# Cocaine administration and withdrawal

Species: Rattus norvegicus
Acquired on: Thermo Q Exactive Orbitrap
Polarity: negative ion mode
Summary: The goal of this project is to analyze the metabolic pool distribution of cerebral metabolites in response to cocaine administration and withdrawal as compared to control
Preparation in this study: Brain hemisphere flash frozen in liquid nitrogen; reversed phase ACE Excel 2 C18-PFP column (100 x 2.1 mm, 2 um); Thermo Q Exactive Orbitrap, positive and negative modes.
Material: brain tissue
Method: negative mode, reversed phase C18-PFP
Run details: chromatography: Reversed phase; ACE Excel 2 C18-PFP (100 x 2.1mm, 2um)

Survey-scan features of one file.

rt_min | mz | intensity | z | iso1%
5.69 | 663.7 | 1.1e4 | - | -
5.69 | 549.9 | 9.6e3 | - | -
5.69 | 602.3 | 9.5e3 | - | -
5.69 | 411.4 | 7.5e3 | - | -
5.69 | 653.0 | 7.4e3 | - | -
5.69 | 802.5 | 6.4e3 | - | -
5.69 | 643.5 | 6.3e3 | - | -
5.69 | 907.6 | 6.0e3 | - | -
5.69 | 998.3 | 5.7e3 | - | -
5.69 | 334.4 | 2.9e4 | - | -
5.69 | 938.1 | 2.2e4 | - | -
5.69 | 900.6 | 2.1e4 | - | -
5.69 | 647.7 | 2.0e4 | - | -
5.69 | 820.0 | 1.5e4 | - | -
5.69 | 971.8 | 1.3e4 | - | -
5.69 | 123.0 | 9.9e3 | - | -
5.69 | 410.4 | 9.4e3 | - | -
5.69 | 919.0 | 9.1e3 | - | -
5.69 | 693.7 | 9.1e3 | - | -
5.69 | 751.3 | 6.6e3 | - | -
5.69 | 933.2 | 6.5e3 | - | -
5.69 | 996.3 | 6.3e3 | - | -
5.69 | 934.0 | 6.2e3 | - | -
5.70 | 251.2 | 3.7e4 | - | -
5.70 | 836.7 | 2.3e4 | - | -
5.70 | 336.4 | 2.3e4 | 1 | 36
5.70 | 245.2 | 1.5e4 | - | -
5.70 | 656.3 | 1.3e4 | - | -
5.70 | 910.2 | 1.3e4 | - | -
5.70 | 553.4 | 1.2e4 | - | -
5.70 | 630.6 | 9.4e3 | - | -
5.70 | 999.6 | 8.8e3 | - | -
5.70 | 896.3 | 8.8e3 | - | -
5.70 | 858.7 | 8.4e3 | - | -
5.70 | 857.6 | 8.3e3 | - | -
5.70 | 437.4 | 7.0e3 | - | -
5.70 | 982.8 | 6.7e3 | - | -
5.70 | 823.4 | 6.2e3 | - | -
5.70 | 765.7 | 5.9e3 | - | -
5.71 | 913.6 | 1.0e4 | - | -
5.71 | 986.6 | 9.0e3 | - | -
5.71 | 845.3 | 7.3e3 | - | -
5.71 | 358.2 | 6.8e3 | - | -
5.71 | 335.3 | 3.2e4 | - | -
5.71 | 634.9 | 2.1e4 | - | -
5.71 | 928.5 | 1.2e4 | - | -
5.71 | 628.6 | 9.1e3 | - | -
5.71 | 449.4 | 6.3e3 | - | -
5.72 | 537.4 | 1.2e4 | - | -
5.72 | 374.7 | 1.1e4 | - | -
5.72 | 918.6 | 8.7e3 | - | -
5.72 | 307.3 | 7.4e3 | - | -
5.72 | 401.2 | 6.9e3 | - | -
5.73 | 583.9 | 4.2e4 | 1 | 56
5.73 | 500.3 | 1.7e4 | - | -
5.73 | 574.0 | 1.4e4 | - | -
5.73 | 546.2 | 1.4e4 | 1 | 49
5.73 | 121.0 | 1.3e4 | - | -
5.73 | 353.3 | 1.1e4 | - | -
5.73 | 934.7 | 9.3e3 | - | -
5.73 | 517.5 | 4.0e4 | - | -
5.73 | 560.6 | 3.9e4 | - | -
5.73 | 543.9 | 3.1e4 | - | -
5.73 | 518.5 | 2.3e4 | 1 | 55
5.73 | 575.8 | 2.0e4 | - | -
5.73 | 731.5 | 1.4e4 | - | -
5.73 | 343.1 | 1.4e4 | - | -
5.73 | 542.4 | 1.3e4 | - | -
5.73 | 672.5 | 1.1e4 | - | -
5.73 | 899.8 | 9.9e3 | - | -
5.74 | 536.3 | 2.0e4 | - | -
5.74 | 588.2 | 1.8e4 | - | -
5.74 | 732.4 | 1.6e4 | 1 | 63
5.74 | 687.8 | 1.5e4 | - | -
5.74 | 657.8 | 1.5e4 | - | -
5.74 | 987.8 | 1.4e4 | - | -
5.74 | 349.3 | 1.1e4 | - | -
5.74 | 578.4 | 1.1e4 | - | -
5.75 | 667.0 | 1.1e4 | - | -
5.75 | 457.4 | 9.2e3 | - | -
5.75 | 865.6 | 8.7e3 | - | -
5.75 | 497.4 | 8.6e3 | - | -
5.75 | 932.5 | 8.4e3 | - | -
5.75 | 671.2 | 7.0e3 | - | -
5.75 | 249.2 | 6.9e3 | - | -
5.75 | 528.6 | 6.5e3 | - | -
5.75 | 704.5 | 5.8e3 | - | -
5.75 | 306.4 | 5.7e3 | - | -
5.75 | 459.4 | 4.0e4 | 1 | 43
5.75 | 466.4 | 1.9e4 | 1 | 46
5.75 | 917.9 | 1.8e4 | - | -
5.75 | 997.4 | 1.5e4 | - | -
5.75 | 993.1 | 1.3e4 | - | -
5.75 | 910.9 | 1.2e4 | - | -
5.75 | 699.8 | 1.0e4 | 1 | 69
5.75 | 920.5 | 9.0e3 | - | -
5.75 | 935.9 | 8.3e3 | - | -
5.75 | 679.8 | 8.1e3 | - | -
5.75 | 912.9 | 7.1e3 | - | -
5.75 | 439.3 | 5.6e3 | - | -
